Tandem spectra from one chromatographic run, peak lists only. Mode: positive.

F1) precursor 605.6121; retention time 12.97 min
strong [above 25% of base peak]:
397.1529
weak [below 25%]:
199.0177 231.0898 301.0974 329.1118 353.1234 354.2308 398.1637 415.1950 416.1928 429.1838 573.2742

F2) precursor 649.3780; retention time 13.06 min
strong [above 25% of base peak]:
441.2035 442.2110 459.2030
weak [below 25%]:
247.0216 289.0509 413.1919 443.2936 460.1801 461.2356 617.2211 618.2403 621.3227 647.3983

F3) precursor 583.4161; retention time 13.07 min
strong [above 25% of base peak]:
203.0417 245.0862 277.1046 519.2024 520.2156 533.2230 551.1876
weak [below 25%]:
207.1351 315.1992 317.2096 343.1464 367.1870 475.2659 491.1997 492.2492 501.2515 534.1741 552.1165

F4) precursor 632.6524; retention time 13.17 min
strong [above 25% of base peak]:
425.2303
weak [below 25%]:
199.0285 231.0809 327.1214 329.1992 381.2580 393.1720 423.2009 426.2164 441.1719 443.2395 444.2421 457.2127 599.2333 600.2962 601.2368 602.2473 605.3129

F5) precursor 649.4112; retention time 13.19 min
strong [above 25% of base peak]:
439.1400 441.1896 442.2205 459.1503 611.3880
weak [below 25%]:
371.3116 440.1786 443.2266 457.1487 473.1659 612.3615 613.3839 615.2981 616.2764 617.2027 619.1963 621.3701 647.4827

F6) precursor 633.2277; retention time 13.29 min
strong [above 25% of base peak]:
425.2212
weak [below 25%]:
199.0490 315.0885 327.2150 381.1832 382.2601 393.1850 394.2417 423.1668 424.2076 426.2032 441.2415 443.2431 444.2166 457.2013 601.2133 602.1440 605.1551

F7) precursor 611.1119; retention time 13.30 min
strong [above 25% of base peak]:
273.1254 305.1379 343.2786 403.2081 547.2307 577.2168 579.2585
weak [below 25%]:
203.0405 275.2128 306.1023 345.2425 371.1942 395.2146 545.2325 546.1871 548.2119 578.2198 578.9281

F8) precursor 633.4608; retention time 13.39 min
strong [above 25% of base peak]:
425.2005
weak [below 25%]:
199.0412 231.1040 285.0529 327.1263 329.1960 381.2317 393.2175 423.2086 426.2226 427.2070 443.2178 444.1958 457.2129 601.2560 602.2358 605.2535 606.3163

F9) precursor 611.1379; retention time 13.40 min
strong [above 25% of base peak]:
203.0737 273.1276 305.1258 547.2396 579.1748
weak [below 25%]:
274.0851 291.1674 305.7298 306.1576 343.1920 345.2416 371.1408 395.1860 403.2672 529.2874 545.1968 548.2743 577.2640

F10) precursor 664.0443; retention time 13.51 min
strong [above 25% of base peak]:
439.1806 440.1766
weak [below 25%]:
231.0643 380.3271 381.1850 407.1826 429.2161 441.1664 455.1383 511.2556 631.2869

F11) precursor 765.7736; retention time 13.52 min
strong [above 25% of base peak]:
484.4257 597.2972 598.3584 605.3072 705.4753 706.4648 763.5105
weak [below 25%]:
369.2238 419.2847 437.2801 480.2961 482.4140 502.4221 537.2943 606.2809 707.5302 727.5012 746.5107

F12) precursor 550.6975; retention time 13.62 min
strong [above 25% of base peak]:
294.2505
weak [below 25%]:
245.1855 265.1951 282.2893 295.2521 300.3306 370.8080 397.1469 475.3765 521.2989 532.5619 533.2492

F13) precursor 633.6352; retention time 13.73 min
strong [above 25% of base peak]:
425.2009
weak [below 25%]:
199.0317 231.0418 381.2258 426.2350 427.2417 443.1943 444.2137 601.2316

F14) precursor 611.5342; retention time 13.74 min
strong [above 25% of base peak]:
273.0890 305.1463 395.1958 547.2122 548.2352 579.2120
weak [below 25%]:
203.0180 207.1056 274.0761 306.1358 343.2142 371.1976 403.2220 523.2820 551.2214 561.2729 580.1660 595.3307

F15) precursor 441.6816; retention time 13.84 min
strong [above 25% of base peak]:
215.1283 233.0917 235.1546 287.1466 422.1159 423.3116 424.2581 425.2075
weak [below 25%]:
135.1284 147.1025 161.0819 189.1476 205.1850 213.1240 285.1850 395.2208 406.4016 421.2367

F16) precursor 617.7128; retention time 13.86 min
strong [above 25% of base peak]:
335.2800 336.2095 367.2272 409.2778 410.2243 498.3065 499.2594 500.2476 531.1447 572.4035 580.4046 581.3042 582.4067 598.0769 598.3099 599.2333 599.5813 600.3937

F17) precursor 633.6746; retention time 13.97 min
strong [above 25% of base peak]:
425.2197 426.2253 443.2133
weak [below 25%]:
199.1141 231.1077 327.1215 329.1599 381.2634 397.1810 427.2357 444.2122 445.2141 457.2595 519.2580 600.2584 601.2571 602.2480 605.1914

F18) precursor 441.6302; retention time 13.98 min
strong [above 25% of base peak]:
186.1356 381.2740 404.2075 422.2427 423.3290 424.2806
weak [below 25%]:
172.1053 187.0667 200.0076 208.0229 217.9859 226.9955 235.1498 300.2356 345.1859 357.2827 380.1743 424.5113

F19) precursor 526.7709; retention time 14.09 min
strong [above 25% of base peak]:
270.3038
weak [below 25%]:
245.1020 271.2686 272.3025 282.2828 283.2547 300.2485 301.3178 327.1287 393.1671 484.1726 495.1894 507.2817 508.5283 509.4199 510.4896

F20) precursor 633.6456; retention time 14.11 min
strong [above 25% of base peak]:
425.2165 600.2180
weak [below 25%]:
199.0183 231.1459 327.1631 329.2056 381.1992 382.2361 393.1686 397.2577 424.1927 426.2217 427.2406 443.2374 519.3264 591.2354 599.2242 601.2538

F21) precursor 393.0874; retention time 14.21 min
strong [above 25% of base peak]:
149.0066 279.0943
weak [below 25%]:
112.9473 113.1439 150.0458 167.0376 224.0845 259.9631 260.9026 268.0851 270.1129 278.8842 280.0885 281.1255 282.1833 305.2081 375.1952 376.3334

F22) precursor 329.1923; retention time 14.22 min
strong [above 25% of base peak]:
199.0489 231.0425
weak [below 25%]:
131.0136 132.0280 159.0354 186.0634 191.0428 199.9986 219.1147 229.0274 230.0461 232.0281 248.1963 258.0122 297.0475 311.1506 313.2238 327.3421

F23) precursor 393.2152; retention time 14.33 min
strong [above 25% of base peak]:
113.0842 148.9971 268.1304 270.1088 279.0870 281.0892 375.2372
weak [below 25%]:
166.9681 239.1525 249.1859 251.2283 269.0789 278.7773 279.9642 309.1694 323.2220 335.2049 373.2981

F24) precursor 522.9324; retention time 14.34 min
strong [above 25% of base peak]:
270.3370 298.3185
weak [below 25%]:
271.2793 299.3318 300.3242

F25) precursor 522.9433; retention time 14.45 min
strong [above 25% of base peak]:
270.2492 298.3591
weak [below 25%]:
151.1476 271.2784 337.2119 349.2737 374.1514 375.2563 380.2226 417.3517 419.2964 463.2852 477.3448 479.3228 482.2059 492.3899 503.2956 506.3776

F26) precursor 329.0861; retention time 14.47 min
strong [above 25% of base peak]:
199.0339 231.0574
weak [below 25%]:
131.1218 160.1469 186.1314 187.2088 191.0475 200.0252 213.0527 230.0684 232.0452 239.8661 246.0197 248.0869 273.1021 282.2214 297.0818 326.4048

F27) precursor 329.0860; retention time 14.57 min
strong [above 25% of base peak]:
199.0299 231.0679
weak [below 25%]:
131.0874 186.1905 187.2242 191.1418 200.0754 213.1153 217.1113 229.0243 230.0349 231.9925 248.1251 297.1083 298.0696 301.1347 313.0510 326.3519

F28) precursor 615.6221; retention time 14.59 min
strong [above 25% of base peak]:
335.1937 499.2457
weak [below 25%]:
195.0554 196.1552 317.1525 333.1628 336.1887 467.2980 469.2033 483.3002 484.3414 500.2779 501.2606 525.2493 527.3128 579.3616 597.2296 611.3118

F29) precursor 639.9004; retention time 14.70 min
strong [above 25% of base peak]:
509.3318 510.2812
weak [below 25%]:
229.0917 511.3002 523.2615 525.3141

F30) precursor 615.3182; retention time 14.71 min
strong [above 25% of base peak]:
333.1881 335.1989 484.3390 499.2589 500.2555
weak [below 25%]:
371.1562 469.2281 501.1991 526.1440 527.1543 527.4240 555.2963 556.2409 557.3645 596.3603 596.5786 597.3999 613.5174

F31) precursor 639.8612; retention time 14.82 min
strong [above 25% of base peak]:
509.3028 510.2692
weak [below 25%]:
511.2849 525.2731

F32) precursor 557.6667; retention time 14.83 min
strong [above 25% of base peak]:
221.1778 237.0336 279.2418 281.2717 288.2099 307.2095 325.2406 372.2095 387.3353 389.2722 417.1211 417.2933 430.3344 431.3037 446.3033 466.0233 488.3969 539.5876

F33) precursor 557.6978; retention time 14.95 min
strong [above 25% of base peak]:
372.2808 497.3015 498.2734 555.2180
weak [below 25%]:
379.2375 380.2038 431.2437 441.1959 477.1912 499.2620 514.3547 515.3281 521.3315 522.3801 525.3904 538.3252 539.0579 541.4028

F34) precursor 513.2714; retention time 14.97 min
strong [above 25% of base peak]:
255.1261 511.2292
weak [below 25%]:
197.0334 213.1241 256.0777 293.2137 327.1361 363.1280 400.2004 457.4096 477.4176 478.4206 481.3030 493.3246 494.3402 495.3470 496.2932 505.1089

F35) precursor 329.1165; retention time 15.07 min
strong [above 25% of base peak]:
199.0235 231.0280
weak [below 25%]:
131.0871 186.1906 187.2323 190.9946 200.0904 213.0690 215.1540 221.1492 229.7487 229.9640 232.0542 268.1484 296.1307 297.1219 298.1740 312.9902

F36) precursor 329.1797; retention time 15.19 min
strong [above 25% of base peak]:
199.0109 231.0574
weak [below 25%]:
131.1413 159.1554 186.1988 191.0888 191.9843 199.9705 213.0845 229.0966 230.0486 232.0254 244.1780 248.0628 297.0751 300.1171 311.3628 312.1606

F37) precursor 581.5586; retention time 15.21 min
strong [above 25% of base peak]:
269.0378 270.1719 274.0851 301.0363 302.0677 305.0908 451.1746 452.2380 549.2284 563.2009
weak [below 25%]:
325.4008 327.1224 329.2582 471.2361 483.1607 504.4389 516.7734 550.4860

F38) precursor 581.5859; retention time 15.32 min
strong [above 25% of base peak]:
301.1329 313.0970 326.3829 327.3835 563.3080 564.3744
weak [below 25%]:
255.1146 269.0754 270.2210 299.1608 300.3751 314.1443 328.2009 329.1257 343.0344 451.2649 549.2680 564.0446

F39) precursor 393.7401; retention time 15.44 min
strong [above 25% of base peak]:
268.1354 269.1534
weak [below 25%]:
134.0963 199.1272 211.1581 215.0888 241.1614 251.1691 253.1638 265.2006 267.1548 270.1742 283.1639 291.1232 309.1789 323.2314 335.2377 375.2643

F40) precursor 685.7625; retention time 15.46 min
strong [above 25% of base peak]:
429.1780 451.3034 467.4309 475.3889 494.4054 515.2008 528.3820 553.3032 591.0842 595.2419 614.4910 625.3934 628.1164 644.2417 651.3658 655.4605 657.3722 666.2817

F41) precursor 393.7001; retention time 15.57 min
strong [above 25% of base peak]:
268.1414 269.1655
weak [below 25%]:
134.1011 171.0898 199.0862 211.0929 213.1369 225.1534 239.1725 251.1303 267.1546 270.1297 283.2398 309.1970 323.2089 335.2657 336.1501 375.2636

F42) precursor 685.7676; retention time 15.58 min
strong [above 25% of base peak]:
287.1569 405.2059 429.2151 476.1491 495.2278 515.4358 542.7407 599.1732 607.3969 613.3171 617.4515 638.7741 642.3672 643.1704 651.4024 667.5527 668.4365 680.4614

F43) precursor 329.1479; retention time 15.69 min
strong [above 25% of base peak]:
199.0383 231.0719
weak [below 25%]:
131.0963 158.9977 174.9649 187.1877 191.1058 200.0585 213.0380 229.0576 230.0412 232.0396 232.1967 248.0138 295.0871 297.1926 312.0195 312.9835

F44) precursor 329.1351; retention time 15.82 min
strong [above 25% of base peak]:
199.0378 231.0180
weak [below 25%]:
131.0773 132.1167 159.0152 186.1854 191.1196 200.0253 213.0055 217.1191 228.9812 230.0166 232.0339 258.0112 292.0851 295.1308 297.0817 326.3756

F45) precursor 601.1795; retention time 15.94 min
strong [above 25% of base peak]:
483.2782 484.2827 599.2936
weak [below 25%]:
229.0706 345.1128 349.1683 350.1536 459.3832 485.3318

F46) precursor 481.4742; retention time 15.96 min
strong [above 25% of base peak]:
355.1971 356.1619
weak [below 25%]:
283.1032 325.1823 326.1981 341.1704 453.2488 454.2501 463.2807

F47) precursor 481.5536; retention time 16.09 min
strong [above 25% of base peak]:
283.1047 355.1982
weak [below 25%]:
217.0936 239.0164 301.2092 325.2003 331.1608 349.2282 356.2184 357.0879 371.1251 385.0403 421.2960 436.2181 452.3675 463.3641 464.2866 465.2553

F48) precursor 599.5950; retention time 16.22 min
strong [above 25% of base peak]:
511.3234 512.3088
weak [below 25%]:
229.0763 255.0893 271.0861 313.1837 314.1762 317.1131 483.3684 513.3019 582.3827 597.3960

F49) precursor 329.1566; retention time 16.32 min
strong [above 25% of base peak]:
199.0164 231.0456
weak [below 25%]:
130.8824 131.0745 132.0124 187.1945 188.0697 191.0728 200.0455 212.9426 216.9935 228.9966 230.0736 232.0147 245.9348 248.0891 295.0491 297.0563

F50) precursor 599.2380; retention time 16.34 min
strong [above 25% of base peak]:
313.1886 317.1594 511.2810 597.3788
weak [below 25%]:
255.1469 271.1956 314.1733 318.1731 319.1380 326.9596 335.0858 355.1235 485.3761 512.3446 539.2958 555.2596 579.4100 581.2944

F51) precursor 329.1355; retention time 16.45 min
strong [above 25% of base peak]:
199.0222 231.0796
weak [below 25%]:
131.0360 159.0586 187.1638 191.0913 192.1163 198.0242 199.9647 212.9560 216.7482 229.9928 230.1257 232.0491 245.0219 283.2564 297.1128 301.1288

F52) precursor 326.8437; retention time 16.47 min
strong [above 25% of base peak]:
186.2155 199.0294 231.0491
weak [below 25%]:
131.0625 186.9281 187.2422 191.0908 200.0285 229.0374 230.0651 248.0338 265.2271 266.0930 280.0702 295.0613 312.1088 313.1255 324.3519

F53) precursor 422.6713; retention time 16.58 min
strong [above 25% of base peak]:
134.0966 336.2235 337.2557
weak [below 25%]:
120.1435 135.1122 148.1360 196.1477 210.0961 274.1941 296.1742 297.2404 322.2269 323.3075 324.2253 338.2110 350.2729 351.2848

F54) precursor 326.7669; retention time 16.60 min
strong [above 25% of base peak]:
186.2347 199.0294 231.0271
weak [below 25%]:
131.0647 187.2313 191.1515 229.0303 230.0272 246.0441 258.1083 263.1468 265.1219 267.0319 272.0881 295.1098 299.0614 308.2928 313.1303

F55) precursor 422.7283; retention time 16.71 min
strong [above 25% of base peak]:
134.0945 336.2415 337.2422
weak [below 25%]:
135.0558 148.1004 162.1016 296.1861 322.2689 323.2760 338.2626 350.2682 351.2082

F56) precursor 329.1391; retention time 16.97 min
strong [above 25% of base peak]:
199.0383 231.0284
weak [below 25%]:
131.0576 159.0713 186.1672 191.0828 192.1163 200.0113 217.0130 221.1216 230.0158 232.0082 248.0923 249.0730 266.2056 297.0257 298.1304 327.3304

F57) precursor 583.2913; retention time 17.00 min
strong [above 25% of base peak]:
327.1450
weak [below 25%]:
198.9998 199.9834 231.0433 299.1320 328.1294 371.2861 398.3030 490.8718 547.3517 548.5045 549.3390 550.3549 564.4529 565.3154 566.3419 566.5880 581.3820

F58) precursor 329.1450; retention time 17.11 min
strong [above 25% of base peak]:
199.0048 231.0180
weak [below 25%]:
131.0943 159.1406 159.9906 187.2084 191.0914 199.8931 217.0808 229.1017 230.0811 232.0770 280.1468 294.9201 296.1155 297.1568 301.1467 327.1824

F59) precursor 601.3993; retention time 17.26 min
strong [above 25% of base peak]:
485.2877 486.2909
weak [below 25%]:
207.0924 229.0124 319.1826 345.1118 415.2618 487.2956 533.2830 569.3353 599.2212

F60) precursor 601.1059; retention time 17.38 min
strong [above 25% of base peak]:
485.3087 599.2303
weak [below 25%]:
229.0651 319.2348 379.3230 486.3273 513.3096 514.3205 581.5883

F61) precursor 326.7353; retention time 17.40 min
strong [above 25% of base peak]:
186.2287 199.0004 231.0414
weak [below 25%]:
131.0839 184.1896 187.1806 191.1616 196.8734 218.0244 230.0488 232.0924 245.9818 280.1158 295.0409 299.2438 313.0803

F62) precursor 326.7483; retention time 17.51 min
strong [above 25% of base peak]:
186.1945 199.0082 231.0448
weak [below 25%]:
184.1914 187.2190 191.0407 199.9760 229.0396 230.0135 239.2332 246.0269 250.0842 269.1154 286.1160 295.1160 295.9593 299.1234 310.3339

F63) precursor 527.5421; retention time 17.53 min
strong [above 25% of base peak]:
327.1164 495.3187
weak [below 25%]:
176.0217 221.0635 270.2444 271.2408 284.2213 328.2435 333.4071 435.8987 496.3450 497.3744 507.4701 508.4020 508.9513 509.3219 510.2794 525.3616

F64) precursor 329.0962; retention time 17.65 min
strong [above 25% of base peak]:
199.0307 231.0369
weak [below 25%]:
131.0743 159.0518 187.2045 191.0406 200.0029 213.0130 229.0471 229.8735 232.0628 245.9358 248.0927 291.0532 295.1810 297.1273 311.0843 327.2325

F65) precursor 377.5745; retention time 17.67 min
strong [above 25% of base peak]:
157.0664 159.0556 251.1387 253.1290 293.1468 294.2268
weak [below 25%]:
171.0568 183.1165 185.0434 195.1160 197.0863 223.1272 226.2502 250.1384 280.2400 297.3373 307.1098 335.0794

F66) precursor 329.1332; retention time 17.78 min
strong [above 25% of base peak]:
199.0422 231.0552
weak [below 25%]:
131.0879 191.0746 192.0706 200.1079 213.0327 226.0436 229.0662 230.0203 232.0429 257.9878 266.0530 293.1219 295.0820 297.1491 299.1323 300.0873

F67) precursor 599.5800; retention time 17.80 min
strong [above 25% of base peak]:
379.3265 580.4055
weak [below 25%]:
245.1032 327.1823 339.3260 380.2468 485.2347 485.4083 511.2876 541.4070 543.3710 544.5009 552.5579 555.2570 572.4041 581.0346 582.3695 583.5320

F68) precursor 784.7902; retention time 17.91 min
strong [above 25% of base peak]:
501.2562 502.3480 527.2621 599.5363 601.5039 756.3033
weak [below 25%]:
499.3803 520.2642 528.4241 599.3029 641.3998 722.4905 724.5525 733.4910 750.1882 765.0479 765.5186 778.4725

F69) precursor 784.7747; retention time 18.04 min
strong [above 25% of base peak]:
501.3080 502.2416 527.3223 528.3298 599.3284 601.4600 738.4435 771.6768
weak [below 25%]:
502.4364 503.2825 504.3590 505.3943 597.4219 685.1834 721.4689 736.2542 752.6830 776.9915

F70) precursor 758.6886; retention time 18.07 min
strong [above 25% of base peak]:
601.3908 603.5877 664.3815 665.3732 666.3710 710.3044 711.3499 712.4639 716.4393 717.3533 738.5452 755.6273
weak [below 25%]:
502.3631 670.3691 682.0789 709.6165 715.2695 750.1360

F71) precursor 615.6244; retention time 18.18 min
strong [above 25% of base peak]:
571.2908 597.4033 598.4169
weak [below 25%]:
243.1102 335.2210 375.2000 477.2509 499.3310 503.3765 505.5472 523.3702 524.4698 528.2935 541.5187 542.3802 556.2263 579.4722 596.9076

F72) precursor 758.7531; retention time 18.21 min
strong [above 25% of base peak]:
298.9971 475.2478 601.5117 664.3634 665.3030 689.3006 700.4432 706.4597 710.3843 711.3510 716.3813 717.0542 722.6782 734.8351 738.1969 739.6409 743.3883 757.0254

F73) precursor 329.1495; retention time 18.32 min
strong [above 25% of base peak]:
199.0479 231.0576
weak [below 25%]:
115.8655 131.0464 142.1781 191.0810 199.9799 213.0948 229.1128 230.0511 232.0748 297.1647 301.3167 327.2988

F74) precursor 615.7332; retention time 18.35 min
strong [above 25% of base peak]:
523.4577 571.2166 597.3935 598.4130
weak [below 25%]:
287.1963 297.1679 337.4023 475.2423 499.4193 503.4945 557.3492 568.5974 571.3311 572.3505 596.3213 596.8541 600.3799 605.2427

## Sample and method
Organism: Fungi
Acquired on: amaZon X
Preparation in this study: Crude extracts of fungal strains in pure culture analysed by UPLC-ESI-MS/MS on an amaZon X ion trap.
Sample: method: UPLC-ESI-MS/MS, amaZon X; material: crude extract of pure fungal culture; setting: root endosphere isolate
Study: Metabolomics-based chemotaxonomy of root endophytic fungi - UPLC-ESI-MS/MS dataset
